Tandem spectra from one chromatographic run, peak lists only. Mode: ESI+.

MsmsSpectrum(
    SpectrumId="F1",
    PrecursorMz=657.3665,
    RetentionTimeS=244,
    peaks=[(657.022, 1), (657.237, 1), (657.368, 100)]
)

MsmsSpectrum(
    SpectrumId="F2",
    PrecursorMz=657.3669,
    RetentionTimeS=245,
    peaks=[(657.369, 100)]
)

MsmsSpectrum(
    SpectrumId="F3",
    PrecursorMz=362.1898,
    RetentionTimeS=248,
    peaks=[(227.056, 41), (245.068, 41), (265.033, 19), (301.093, 19), (359.686, 19), (362.188, 100)]
)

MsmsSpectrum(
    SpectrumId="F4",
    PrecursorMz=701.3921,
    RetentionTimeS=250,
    peaks=[(701.393, 100)]
)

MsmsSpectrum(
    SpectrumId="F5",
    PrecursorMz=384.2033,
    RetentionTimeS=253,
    peaks=[(133.086, 10), (177.109, 7), (384.203, 100)]
)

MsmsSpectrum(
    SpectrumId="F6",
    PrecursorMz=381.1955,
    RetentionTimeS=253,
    peaks=[(139.051, 13), (144.075, 15), (145.014, 24), (152.057, 21), (161.059, 25), (163.032, 18), (174.072, 28), (177.112, 36), (189.042, 19), (196.083, 15), (205.087, 13), (207.054, 20), (218.093, 13), (233.068, 34), (251.080, 17), (262.127, 13), (277.094, 23), (359.181, 28), (381.193, 100)]
)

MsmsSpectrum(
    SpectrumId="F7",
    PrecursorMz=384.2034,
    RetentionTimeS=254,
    peaks=[(381.686, 18), (384.203, 100)]
)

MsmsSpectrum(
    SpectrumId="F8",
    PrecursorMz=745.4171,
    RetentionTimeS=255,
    peaks=[(744.387, 6), (745.420, 100)]
)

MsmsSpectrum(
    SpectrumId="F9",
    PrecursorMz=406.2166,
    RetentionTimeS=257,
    peaks=[(133.083, 7), (161.067, 8), (221.134, 4), (403.710, 7), (404.211, 4), (406.217, 100)]
)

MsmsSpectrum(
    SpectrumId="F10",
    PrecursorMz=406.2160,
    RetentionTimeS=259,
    peaks=[(177.112, 11), (403.702, 11), (406.217, 100)]
)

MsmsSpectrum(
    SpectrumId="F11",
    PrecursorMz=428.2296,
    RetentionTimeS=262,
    peaks=[(133.084, 11), (144.079, 5), (177.111, 5), (196.081, 5), (425.231, 7), (425.718, 8), (428.229, 100)]
)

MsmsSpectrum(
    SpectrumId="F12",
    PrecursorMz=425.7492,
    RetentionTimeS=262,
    peaks=[(133.085, 100), (144.076, 66), (174.074, 53), (177.111, 79), (189.040, 50), (196.086, 45), (202.105, 49), (218.100, 42), (221.138, 43), (233.067, 82), (240.107, 55), (365.152, 46), (403.217, 52), (403.718, 36)]
)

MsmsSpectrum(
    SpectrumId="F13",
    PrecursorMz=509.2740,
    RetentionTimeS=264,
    peaks=[(349.176, 6), (405.203, 6), (481.266, 10), (482.257, 5), (506.263, 17), (506.765, 18), (507.276, 8), (509.274, 100)]
)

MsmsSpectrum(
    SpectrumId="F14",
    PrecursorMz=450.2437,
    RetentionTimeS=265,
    peaks=[(133.086, 6), (144.077, 4), (174.069, 2), (177.111, 6), (189.042, 2), (196.084, 2), (218.101, 2), (233.067, 3), (277.096, 1), (365.152, 2), (425.229, 2), (425.722, 2), (447.237, 5), (447.737, 4), (448.234, 2), (450.243, 100)]
)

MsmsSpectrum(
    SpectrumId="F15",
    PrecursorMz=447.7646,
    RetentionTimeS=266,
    peaks=[(133.087, 49), (144.076, 58), (166.089, 55), (177.111, 100), (189.043, 28), (196.083, 35), (218.098, 41), (221.135, 21), (233.073, 35), (240.107, 28), (251.078, 25), (262.121, 27), (277.096, 58), (409.172, 34), (425.220, 51), (425.726, 32)]
)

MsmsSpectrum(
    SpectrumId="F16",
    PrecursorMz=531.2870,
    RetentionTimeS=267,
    peaks=[(393.203, 8), (437.239, 5), (481.261, 6), (493.261, 4), (526.279, 4), (528.285, 6), (528.780, 10), (529.286, 12), (531.288, 100)]
)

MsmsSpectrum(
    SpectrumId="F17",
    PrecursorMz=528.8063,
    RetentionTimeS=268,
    peaks=[(144.076, 74), (217.101, 42), (393.210, 99), (437.237, 100), (449.232, 48), (481.260, 79)]
)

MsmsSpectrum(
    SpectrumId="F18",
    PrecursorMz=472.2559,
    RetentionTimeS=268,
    peaks=[(133.085, 4), (144.074, 5), (152.056, 1), (163.026, 1), (166.090, 2), (177.112, 6), (178.118, 1), (196.089, 1), (221.135, 2), (240.114, 1), (260.146, 1), (262.123, 1), (277.095, 1), (321.136, 2), (435.274, 1), (447.236, 1), (469.247, 6), (469.746, 5), (470.249, 1), (472.256, 100)]
)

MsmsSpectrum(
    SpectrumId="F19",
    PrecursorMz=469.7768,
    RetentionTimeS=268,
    peaks=[(102.066, 20), (124.083, 22), (133.086, 100), (134.089, 18), (144.076, 43), (166.089, 27), (177.109, 89), (178.118, 23), (188.104, 17), (221.137, 18), (233.071, 32), (240.120, 20), (277.095, 32), (284.138, 17), (331.178, 24), (419.226, 28), (447.233, 29), (447.738, 39), (448.223, 17)]
)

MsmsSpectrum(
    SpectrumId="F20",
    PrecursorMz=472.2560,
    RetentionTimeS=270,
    peaks=[(133.085, 6), (189.042, 3), (469.251, 5), (469.752, 3), (472.257, 100)]
)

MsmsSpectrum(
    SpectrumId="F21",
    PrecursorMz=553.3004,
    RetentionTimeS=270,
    peaks=[(177.113, 5), (261.132, 3), (349.178, 3), (393.213, 9), (437.234, 6), (449.237, 3), (463.253, 3), (481.262, 4), (482.270, 4), (525.288, 3), (537.289, 5), (538.281, 3), (550.293, 7), (550.797, 13), (551.289, 6), (551.791, 3), (553.301, 100)]
)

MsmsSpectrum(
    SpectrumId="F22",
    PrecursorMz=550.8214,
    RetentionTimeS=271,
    peaks=[(133.086, 75), (177.115, 57), (349.180, 98), (393.210, 49), (437.242, 100), (449.237, 54), (481.257, 92), (493.262, 80), (525.284, 62), (528.273, 69), (537.295, 51)]
)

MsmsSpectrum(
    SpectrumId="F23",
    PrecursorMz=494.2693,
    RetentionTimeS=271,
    peaks=[(131.069, 1), (133.086, 4), (144.076, 4), (145.078, 1), (166.087, 1), (177.111, 2), (189.043, 1), (199.095, 1), (207.051, 1), (221.133, 1), (222.140, 1), (233.067, 1), (240.111, 1), (265.165, 1), (277.095, 1), (303.109, 1), (321.124, 1), (491.259, 5), (491.762, 2), (492.260, 2), (492.396, 1), (492.759, 1), (494.269, 100)]
)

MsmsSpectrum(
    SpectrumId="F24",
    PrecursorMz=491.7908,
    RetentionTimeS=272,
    peaks=[(111.038, 18), (131.069, 24), (133.087, 100), (144.077, 70), (146.094, 19), (166.089, 36), (177.112, 95), (188.102, 26), (189.044, 30), (218.100, 28), (221.139, 29), (240.110, 26), (262.125, 16), (277.100, 27), (284.140, 16), (391.199, 20), (435.215, 30), (469.237, 38)]
)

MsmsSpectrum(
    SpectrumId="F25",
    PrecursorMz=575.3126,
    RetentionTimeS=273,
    peaks=[(133.087, 3), (166.089, 2), (177.112, 3), (305.157, 2), (321.124, 2), (349.181, 4), (393.210, 2), (405.208, 3), (437.234, 4), (449.235, 3), (481.264, 8), (482.256, 3), (494.261, 3), (525.280, 7), (537.282, 3), (572.302, 5), (572.804, 5), (573.309, 4), (573.806, 2), (575.314, 100)]
)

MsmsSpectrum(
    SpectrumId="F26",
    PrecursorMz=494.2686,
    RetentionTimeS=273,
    peaks=[(133.085, 5), (144.076, 8), (177.110, 4), (218.098, 5), (491.257, 6), (492.270, 3), (492.385, 4), (494.269, 100)]
)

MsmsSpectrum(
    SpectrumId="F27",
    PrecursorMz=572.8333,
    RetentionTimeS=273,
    peaks=[(133.086, 45), (144.076, 22), (145.084, 24), (177.113, 29), (277.095, 30), (349.183, 33), (393.209, 36), (405.210, 24), (437.231, 100), (449.231, 28), (481.256, 62), (482.267, 35), (493.261, 25), (494.264, 23), (525.285, 59), (526.289, 37), (537.277, 32), (550.292, 21), (570.327, 33)]
)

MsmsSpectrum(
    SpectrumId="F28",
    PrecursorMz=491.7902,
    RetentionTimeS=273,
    peaks=[(102.069, 44), (133.086, 96), (144.080, 93), (177.113, 100), (221.133, 35), (233.068, 37), (490.247, 31)]
)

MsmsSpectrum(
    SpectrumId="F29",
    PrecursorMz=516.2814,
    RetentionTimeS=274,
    peaks=[(133.086, 5), (144.075, 3), (166.088, 2), (177.111, 5), (210.119, 1), (218.102, 1), (221.134, 2), (233.067, 2), (251.077, 1), (277.092, 1), (321.121, 1), (513.269, 5), (513.776, 3), (514.272, 2), (514.773, 2), (516.281, 100)]
)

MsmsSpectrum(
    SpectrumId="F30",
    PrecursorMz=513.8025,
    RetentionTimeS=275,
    peaks=[(124.079, 19), (131.073, 27), (133.087, 100), (144.076, 77), (166.088, 54), (174.073, 18), (175.098, 21), (177.112, 84), (188.102, 18), (210.117, 24), (221.139, 23), (240.111, 20), (277.094, 17), (391.193, 24), (393.212, 19)]
)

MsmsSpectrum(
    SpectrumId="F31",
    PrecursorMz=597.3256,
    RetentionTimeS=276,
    peaks=[(133.085, 2), (144.078, 2), (177.111, 2), (349.180, 2), (393.204, 3), (405.198, 2), (406.213, 2), (437.237, 3), (449.239, 2), (450.236, 2), (481.264, 3), (482.262, 2), (493.263, 2), (525.281, 5), (526.283, 2), (537.280, 3), (569.313, 2), (570.314, 2), (581.309, 3), (594.310, 7), (594.822, 6), (595.316, 5), (597.325, 100)]
)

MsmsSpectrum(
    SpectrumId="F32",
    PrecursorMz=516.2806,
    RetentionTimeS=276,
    peaks=[(133.086, 11), (144.075, 9), (177.110, 6), (251.084, 4), (513.272, 6), (513.777, 7), (516.280, 100)]
)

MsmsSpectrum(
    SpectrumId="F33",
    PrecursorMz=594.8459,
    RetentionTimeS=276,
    peaks=[(133.083, 95), (177.110, 41), (349.182, 65), (393.207, 64), (437.237, 100), (481.264, 93), (525.291, 89), (537.277, 46), (569.320, 78), (581.307, 64)]
)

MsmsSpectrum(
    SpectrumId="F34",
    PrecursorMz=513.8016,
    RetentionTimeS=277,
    peaks=[(102.067, 36), (124.082, 45), (133.085, 100), (144.074, 54), (146.092, 51), (166.088, 35), (177.111, 74), (178.113, 30), (419.225, 30)]
)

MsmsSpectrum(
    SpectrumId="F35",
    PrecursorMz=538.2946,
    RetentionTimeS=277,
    peaks=[(133.085, 4), (134.090, 1), (144.077, 5), (166.090, 3), (177.112, 5), (188.096, 1), (513.763, 1), (523.272, 1), (535.284, 3), (535.789, 5), (536.291, 2), (538.295, 100)]
)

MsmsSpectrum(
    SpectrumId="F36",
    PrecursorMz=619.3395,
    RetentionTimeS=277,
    peaks=[(133.085, 4), (144.077, 1), (177.112, 2), (261.131, 1), (305.156, 1), (349.184, 1), (393.210, 3), (405.207, 1), (437.236, 3), (438.233, 1), (449.229, 1), (481.260, 3), (482.251, 1), (493.264, 1), (525.286, 3), (537.285, 2), (569.308, 4), (570.315, 1), (581.311, 3), (594.324, 1), (613.326, 1), (616.332, 7), (616.831, 7), (617.332, 3), (619.338, 100)]
)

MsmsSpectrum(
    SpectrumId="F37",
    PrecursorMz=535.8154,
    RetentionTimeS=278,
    peaks=[(117.092, 26), (133.086, 68), (144.076, 100), (166.090, 31), (177.112, 85), (218.092, 23), (221.139, 27), (240.110, 24), (391.190, 21), (419.225, 22), (513.271, 33), (525.284, 21)]
)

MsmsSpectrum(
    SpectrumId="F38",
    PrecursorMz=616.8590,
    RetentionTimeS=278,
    peaks=[(101.061, 23), (133.085, 100), (134.089, 30), (144.078, 42), (145.086, 41), (166.086, 71), (177.111, 52), (261.134, 43), (305.154, 34), (309.194, 26), (349.182, 71), (361.179, 28), (393.207, 42), (405.205, 26), (407.223, 22), (437.235, 56), (449.232, 34), (481.263, 94), (482.259, 49), (493.258, 64), (494.265, 25), (525.286, 69), (526.289, 42), (537.283, 57), (538.294, 28), (569.313, 70), (581.311, 31), (582.324, 32), (594.317, 25), (613.339, 73)]
)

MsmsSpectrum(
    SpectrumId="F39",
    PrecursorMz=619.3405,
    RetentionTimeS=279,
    peaks=[(133.086, 10), (145.087, 5), (177.110, 5), (393.205, 3), (481.262, 3), (482.265, 2), (525.289, 7), (538.281, 2), (569.315, 5), (581.318, 3), (613.339, 4), (616.334, 10), (616.824, 5), (617.337, 5), (619.341, 100)]
)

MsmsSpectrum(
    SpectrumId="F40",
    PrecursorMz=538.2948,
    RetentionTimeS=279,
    peaks=[(133.086, 8), (155.100, 4), (177.111, 6), (221.138, 4), (535.304, 6), (535.785, 5), (538.296, 100)]
)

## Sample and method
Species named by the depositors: Homo sapiens
Instrument: maXis
Health: no asthma
Material: child mattress dust
Data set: Mattress Dust
